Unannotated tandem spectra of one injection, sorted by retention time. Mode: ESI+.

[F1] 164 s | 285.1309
    108.0467	6
    158.0175	6
    165.9436	8
    187.0742	5
    202.9540	7
    207.0087	10
    209.9165	6
    213.9815	4
    220.9204	5
    227.0829	7
    227.1355	3
    261.0428	5
    264.9383	6
    265.0696	5
    271.0070	6
    280.0494	4
    285.1319	100

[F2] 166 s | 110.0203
    77.9947	24
    87.0025	64
    88.0028	35
    96.0117	26
    97.0108	62
    98.0128	39
    99.0150	100
    99.9489	24
    110.0230	34

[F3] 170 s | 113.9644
    90.9489	20
    104.0223	25
    105.0166	9
    113.9661	100

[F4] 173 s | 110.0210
    87.0082	100
    96.0086	99
    98.0158	42
    99.0107	51
    110.0192	85

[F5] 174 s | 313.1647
    149.0099	16
    149.0596	37
    152.9887	10
    167.0372	7
    175.0341	12
    184.9115	7
    187.9693	8
    192.8920	9
    193.9789	6
    211.0266	12
    213.9264	9
    217.0715	4
    226.9797	6
    239.0461	15
    259.0281	8
    265.0862	7
    271.0788	8
    272.9717	8
    281.0170	9
    287.0572	6
    289.9206	8
    305.0678	11
    311.0594	8
    311.2559	7
    313.1640	100

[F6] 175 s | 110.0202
    82.9973	15
    87.0042	100
    87.0753	7
    87.0984	10
    96.0079	76
    97.0097	11
    99.0111	57
    105.0163	15

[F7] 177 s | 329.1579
    149.0606	15
    178.9824	10
    186.9875	13
    189.0775	8
    191.0357	8
    205.0312	9
    218.9691	13
    225.1304	8
    245.0936	6
    248.9524	10
    269.0703	8
    295.9796	15
    301.0182	10
    306.1065	11
    325.0130	6
    327.1843	13
    329.1559	100

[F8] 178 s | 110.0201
    83.0021	16
    86.0044	12
    87.0042	100
    88.0230	12
    96.0097	87
    97.0087	12
    99.0138	48
    99.1169	5
    106.0279	22

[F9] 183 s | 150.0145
    84.9634	11
    108.9864	10
    122.0197	7
    126.9803	14
    128.0246	37
    131.0921	10
    146.0341	16
    148.0256	10
    150.0141	100

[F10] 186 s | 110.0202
    77.9872	28
    87.0037	77
    96.0105	100
    108.1168	32

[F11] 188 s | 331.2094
    105.0323	7
    140.1392	4
    149.0598	9
    159.9747	6
    185.9571	4
    202.9091	4
    217.0264	3
    226.9713	4
    256.9241	6
    257.1060	3
    258.0245	4
    284.9341	6
    289.9749	4
    291.9601	7
    294.0352	6
    306.9061	4
    313.0091	4
    315.0183	6
    315.0987	5
    329.1608	4
    329.1839	12
    329.2125	4
    331.2096	100

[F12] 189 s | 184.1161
    86.0939	10
    95.0151	11
    97.0497	9
    97.9701	7
    108.0161	12
    113.9638	18
    116.9833	6
    117.9561	8
    120.9974	13
    127.9741	10
    129.9978	7
    133.0307	10
    139.9867	6
    141.9608	19
    142.9627	9
    144.0989	5
    145.1055	8
    146.0403	11
    150.9680	8
    156.1388	27
    159.9723	100
    160.0754	12
    161.1012	49
    161.9735	7
    163.1094	10
    164.9807	11
    166.9359	6
    172.0464	11
    173.0393	9
    177.9795	19
    179.1115	17
    179.9555	5
    181.1171	5
    184.1145	69

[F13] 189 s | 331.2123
    80.9463	9
    109.0984	6
    127.1097	6
    141.0199	6
    149.9849	9
    150.0648	6
    156.1007	5
    175.0327	7
    211.9330	4
    256.0476	9
    258.9537	7
    263.0675	13
    283.1452	5
    288.9987	10
    302.6819	5
    306.2298	12
    306.9099	10
    310.9426	4
    329.1378	5
    329.1938	23
    331.2077	100

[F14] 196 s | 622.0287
    129.0821	3
    156.0089	3
    173.1294	2
    186.9610	2
    191.0928	3
    201.1241	3
    206.9731	3
    223.1589	3
    229.1342	2
    229.9291	2
    245.9375	3
    265.9460	3
    283.1587	2
    292.9258	3
    311.0797	20
    312.0801	5
    312.2614	2
    331.9532	5
    337.1016	2
    351.9608	3
    385.0634	2
    393.9674	3
    413.9801	3
    447.9501	2
    449.9503	3
    475.9906	3
    477.9897	3
    479.0457	2
    539.9985	6
    540.6100	2
    541.0092	4
    556.7350	2
    558.0333	5
    596.9668	3
    619.2547	3
    622.0276	100

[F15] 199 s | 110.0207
    87.0048	100
    96.0093	73
    98.0118	33
    99.0153	78
    105.0132	47
    105.0855	12

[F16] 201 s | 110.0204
    87.0040	100
    90.9476	11
    96.0109	42
    98.9995	18
    105.0132	7

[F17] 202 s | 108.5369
    86.0093	62
    86.0210	90
    87.0038	79
    96.0036	100

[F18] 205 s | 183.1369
    97.9681	5
    113.9650	25
    115.9798	13
    125.9895	12
    128.9843	10
    131.9442	10
    138.9908	12
    141.9587	10
    151.0643	16
    152.9667	13
    156.0907	10
    156.9719	13
    159.0346	14
    159.9702	100
    160.9743	9
    164.9441	17
    165.0593	14
    172.0557	13
    176.9847	6
    178.9792	9
    179.9919	15
    183.1365	86

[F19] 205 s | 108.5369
    87.0045	100
    93.0219	30
    96.0101	54
    105.0129	48

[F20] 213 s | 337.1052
    149.0148	8
    154.9958	6
    164.9805	11
    191.0625	4
    204.0724	7
    213.9519	8
    238.0939	10
    239.0754	9
    248.9718	4
    251.0926	8
    257.0016	8
    267.0336	13
    274.1012	7
    282.8988	10
    290.1053	7
    329.9471	8
    331.2076	4
    337.1087	100

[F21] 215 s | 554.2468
    140.9175	8
    163.0311	7
    211.9948	7
    240.9895	7
    305.1470	7
    320.9688	7
    335.1134	7
    337.1075	8
    341.0058	9
    351.0564	7
    352.9107	7
    362.8634	6
    395.4839	7
    399.0256	9
    413.2454	6
    413.4081	7
    426.2912	7
    462.2043	7
    476.5123	7
    483.9462	6
    492.9795	6
    500.2192	6
    501.2130	8
    506.2107	6
    507.2198	8
    512.7831	9
    518.2280	12
    519.9990	12
    528.9009	6
    529.0854	7
    536.2437	19
    536.9937	8
    537.2347	9
    546.2610	8
    551.3219	9
    554.2488	100

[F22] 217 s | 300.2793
    80.9489	6
    140.1439	10
    171.1280	12
    182.9962	5
    209.1150	6
    223.9381	7
    235.1684	8
    239.9042	5
    242.9431	6
    262.9277	7
    263.7340	8
    266.9690	6
    267.0505	6
    279.0760	8
    294.1191	3
    300.2793	100

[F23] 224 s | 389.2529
    100.1097	4
    173.0418	5
    186.9858	5
    189.1332	5
    205.0757	4
    230.0218	4
    235.1557	4
    244.0614	3
    257.9990	4
    294.9459	5
    297.0761	4
    299.8647	7
    313.1413	3
    314.1224	9
    324.7613	3
    347.2455	4
    350.0117	4
    350.9452	3
    365.9170	2
    368.6642	2
    369.3420	5
    370.9967	4
    387.2399	10
    389.2518	100

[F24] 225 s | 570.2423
    163.9706	8
    199.9909	7
    229.0269	3
    265.0073	2
    301.0959	3
    312.0344	3
    327.1150	3
    328.8458	3
    332.1803	2
    361.1321	3
    363.0366	4
    376.2269	3
    378.9762	4
    430.6970	3
    447.5379	3
    448.9081	3
    467.7181	2
    478.8047	3
    481.9758	3
    482.2381	3
    482.9019	3
    514.1736	3
    517.7155	3
    518.1872	3
    523.9736	3
    526.5115	8
    534.2233	8
    542.2578	4
    550.0052	3
    552.2290	15
    553.2289	4
    554.2657	5
    559.3239	5
    565.2864	3
    565.9719	3
    570.2428	100

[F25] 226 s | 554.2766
    95.0550	8
    120.0753	8
    148.0050	26
    166.0170	5
    171.1213	5
    189.1556	6
    202.0078	7
    211.1501	6
    308.1725	9
    332.8023	11
    335.0671	7
    342.1169	8
    383.2552	21
    402.2686	6
    413.2641	8
    431.5266	6
    453.5298	6
    480.2388	7
    500.0461	7
    500.2187	20
    500.2514	35
    500.5740	8
    501.2406	9
    511.3200	6
    512.6260	10
    515.1844	7
    518.2569	54
    519.2631	6
    528.9924	8
    533.2271	7
    536.2576	17
    537.2643	21
    538.2296	6
    552.0801	6
    552.2311	25
    554.2717	100

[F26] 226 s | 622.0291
    129.1001	5
    172.0789	3
    204.9773	3
    209.9617	3
    226.9448	3
    245.9377	6
    246.9182	5
    247.9353	2
    254.9265	3
    269.9430	2
    285.9507	3
    287.9466	3
    290.9184	3
    292.9286	3
    311.9445	5
    331.9568	3
    332.9425	3
    333.6750	2
    352.9435	3
    381.8300	2
    393.9749	6
    413.9746	2
    414.0614	2
    429.4997	3
    444.1747	3
    455.7607	3
    475.9886	5
    477.9919	3
    480.1131	2
    493.9442	2
    513.5784	3
    526.0013	2
    540.0126	10
    558.0160	4
    570.2342	3
    622.0306	100

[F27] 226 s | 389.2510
    149.0341	4
    155.0163	8
    172.9515	4
    176.8579	7
    185.0103	5
    204.0052	8
    216.9840	11
    218.9065	9
    232.9636	10
    234.9734	7
    264.0283	7
    265.0905	9
    276.9852	6
    296.9377	6
    301.9961	9
    335.2057	10
    339.9973	8
    349.1010	12
    349.1349	7
    359.2454	6
    373.0569	7
    387.2384	19
    389.2568	100

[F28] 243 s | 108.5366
    87.0040	41
    90.9045	35
    96.0098	100

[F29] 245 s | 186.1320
    75.0277	14
    79.0229	12
    83.0876	18
    93.0280	15
    93.0558	9
    108.0520	11
    113.9651	11
    121.0698	10
    125.9881	12
    127.0922	16
    135.9891	12
    144.9753	8
    145.1028	16
    146.9622	15
    163.0054	6
    163.1167	100
    164.1196	9
    170.0153	13
    170.0532	14
    181.0793	16
    181.1272	64
    181.9485	30
    182.1241	12
    183.0771	15
    186.1351	86

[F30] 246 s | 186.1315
    75.0273	10
    89.0400	16
    107.0384	10
    119.9512	9
    121.0658	14
    127.0907	6
    134.9738	11
    145.1026	6
    145.9324	7
    153.0549	5
    158.0483	8
    162.0140	7
    162.9898	5
    163.1153	100
    164.0482	8
    164.1140	5
    165.9810	7
    167.0278	7
    167.9827	6
    168.1486	11
    173.0590	3
    175.0169	6
    178.9713	11
    181.0177	12
    181.1279	51
    181.9483	9
    182.1341	16
    183.1230	10
    186.1309	75

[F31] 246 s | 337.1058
    112.0289	6
    131.0036	11
    146.9863	8
    149.0162	8
    151.0951	6
    154.9760	11
    164.9908	5
    169.0794	5
    169.1015	9
    169.9837	11
    181.9374	7
    186.1221	7
    186.9910	7
    213.1574	7
    216.9245	8
    240.9864	4
    261.0040	7
    261.0293	6
    262.9225	10
    263.0157	6
    272.8972	6
    276.2333	6
    276.9620	7
    281.1401	7
    296.8687	8
    298.2143	5
    303.1168	9
    311.1010	5
    311.7564	6
    317.2077	5
    319.9187	7
    320.9528	7
    327.1166	10
    327.9107	6
    331.2114	16
    337.1040	100

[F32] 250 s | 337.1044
    80.9458	12
    168.9760	7
    186.9236	8
    187.9206	7
    188.0000	11
    190.9350	8
    205.0870	9
    218.8660	8
    224.0605	12
    225.0031	12
    230.8439	10
    237.8840	12
    240.1120	10
    243.1049	12
    249.0130	12
    252.8881	8
    269.0240	7
    288.0043	9
    291.0764	12
    292.0073	9
    301.1236	8
    312.9400	9
    314.2151	9
    319.2980	7
    328.0346	12
    337.1087	100

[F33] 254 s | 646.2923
    422.9841	2
    467.2261	2
    476.4509	2
    500.2109	6
    501.2120	3
    504.2108	3
    518.1719	2
    518.2230	7
    519.8258	3
    520.2313	3
    536.2403	10
    537.2471	9
    554.2487	100
    555.1863	2
    555.2535	36
    556.2513	8
    557.2620	2
    572.2581	12
    573.2578	6
    602.2795	2
    603.5305	2
    646.2836	3

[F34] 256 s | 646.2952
    79.9799	4
    207.0405	4
    248.0237	6
    252.9647	4
    279.0938	5
    319.1969	5
    320.9104	4
    384.9777	5
    396.9162	5
    420.9461	5
    423.0295	5
    444.4884	5
    472.0641	5
    476.1782	4
    500.2215	11
    501.2242	8
    518.2186	12
    522.4542	5
    536.2353	21
    554.1824	8
    554.2415	100
    554.4957	5
    555.2499	25
    555.4868	5
    555.9514	4
    556.2397	8
    557.2524	6
    572.1907	5
    572.2531	12
    574.2458	5
    603.0202	4
    611.2353	6
    613.7200	5
    639.4350	7
    644.0100	11
    644.2916	11

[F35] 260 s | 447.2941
    133.0664	5
    151.1467	6
    166.9825	5
    184.9837	7
    204.9270	6
    209.9763	6
    231.0092	5
    254.1516	5
    260.9182	5
    260.9952	3
    276.8661	4
    276.9933	5
    304.9562	6
    306.8871	6
    312.9753	4
    319.0068	5
    319.9659	7
    326.8460	4
    330.3857	10
    331.9896	6
    340.1061	3
    348.9581	3
    357.0074	5
    357.2352	6
    359.0283	5
    371.0953	5
    371.2531	5
    373.2754	5
    386.0472	6
    389.0805	6
    399.9486	6
    411.0164	4
    417.2977	8
    422.9595	4
    427.0384	4
    447.2958	100

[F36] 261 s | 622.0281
    82.9825	3
    170.7961	3
    182.9673	3
    219.0929	3
    223.0033	2
    226.9174	2
    243.9404	2
    245.9355	3
    271.1027	3
    274.9599	3
    290.9211	3
    291.9214	3
    295.3235	3
    309.9529	3
    312.9953	2
    326.9297	3
    331.0038	2
    331.1118	3
    339.2271	2
    349.9652	4
    351.8929	2
    380.8661	2
    384.9491	2
    393.9730	5
    415.9601	2
    452.9709	2
    472.3634	3
    475.9998	6
    477.9856	3
    496.9088	3
    533.8589	3
    540.0126	13
    541.3400	2
    572.9918	2
    620.0082	3
    622.0288	100

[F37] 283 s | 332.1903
    76.0211	25
    81.0728	21
    93.0615	32
    119.0900	23
    125.0566	26
    131.0005	24
    132.0105	30
    133.9622	29
    149.0587	100
    169.0726	40
    185.0988	26
    191.0274	33
    209.1902	19
    228.1959	23
    230.1119	16
    237.0634	20
    239.1193	19
    239.1611	25
    246.0454	18
    259.9811	25
    266.8881	21
    275.1199	19
    275.1693	35
    276.0164	22
    286.1931	20
    287.1895	26
    288.9957	21
    295.0648	25
    304.9379	29
    312.0260	19
    315.1599	27

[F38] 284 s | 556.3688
    144.0931	10
    185.1350	10
    196.9730	12
    200.9848	15
    213.1556	12
    253.1976	11
    255.2097	9
    257.1905	9
    282.2337	19
    294.1119	10
    295.2370	16
    339.1526	17
    352.8048	10
    363.3889	13
    381.2968	11
    381.3276	16
    382.2148	10
    399.3428	16
    407.0560	12
    411.3130	10
    421.9947	11
    426.0791	12
    431.3804	12
    469.5441	14
    481.9760	11
    497.8460	12
    502.3137	11
    518.2835	10
    526.5150	20
    528.4846	11
    535.0310	12
    536.0276	10
    538.3712	12
    542.5076	10
    554.3295	10
    556.3682	100

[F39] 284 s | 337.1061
    85.0221	7
    149.0970	9
    168.9752	10
    169.0157	3
    197.0878	9
    221.0194	6
    224.9871	8
    231.1906	9
    236.9170	10
    243.0163	10
    255.9861	8
    263.0090	11
    265.0326	8
    266.1252	6
    267.1080	4
    268.9519	8
    281.0107	7
    282.9456	8
    284.9649	6
    286.0955	8
    294.2285	9
    296.8959	7
    297.1303	10
    298.0437	7
    304.1060	14
    305.9901	8
    306.1330	10
    310.9706	6
    312.9967	8
    317.1998	7
    318.2123	7
    319.2888	7
    335.2493	15
    337.1035	100

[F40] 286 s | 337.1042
    98.9756	8
    130.9325	6
    131.0053	12
    140.1360	6
    169.0116	5
    187.0797	8
    193.0863	7
    201.1204	6
    201.1550	9
    205.0248	11
    208.9197	7
    211.0088	11
    220.9340	4
    221.0005	13
    227.9722	8
    234.8750	9
    238.9922	9
    241.1729	9
    245.9803	12
    257.0031	14
    263.0033	7
    268.9781	7
    276.8372	5
    279.0166	8
    294.0897	12
    299.1190	12
    302.1253	7
    302.9521	11
    306.0034	7
    306.2047	6
    308.9593	7
    310.0023	12
    311.9958	5
    315.1116	7
    335.2281	5
    337.1065	100

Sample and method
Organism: Mus musculus
Instrument: Bruker impact HD (Q-TOF)
Preparation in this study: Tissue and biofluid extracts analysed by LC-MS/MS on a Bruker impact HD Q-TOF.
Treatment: saline (vehicle control)
Material: fetal intestine
Time: embryonic day 17.5
Study: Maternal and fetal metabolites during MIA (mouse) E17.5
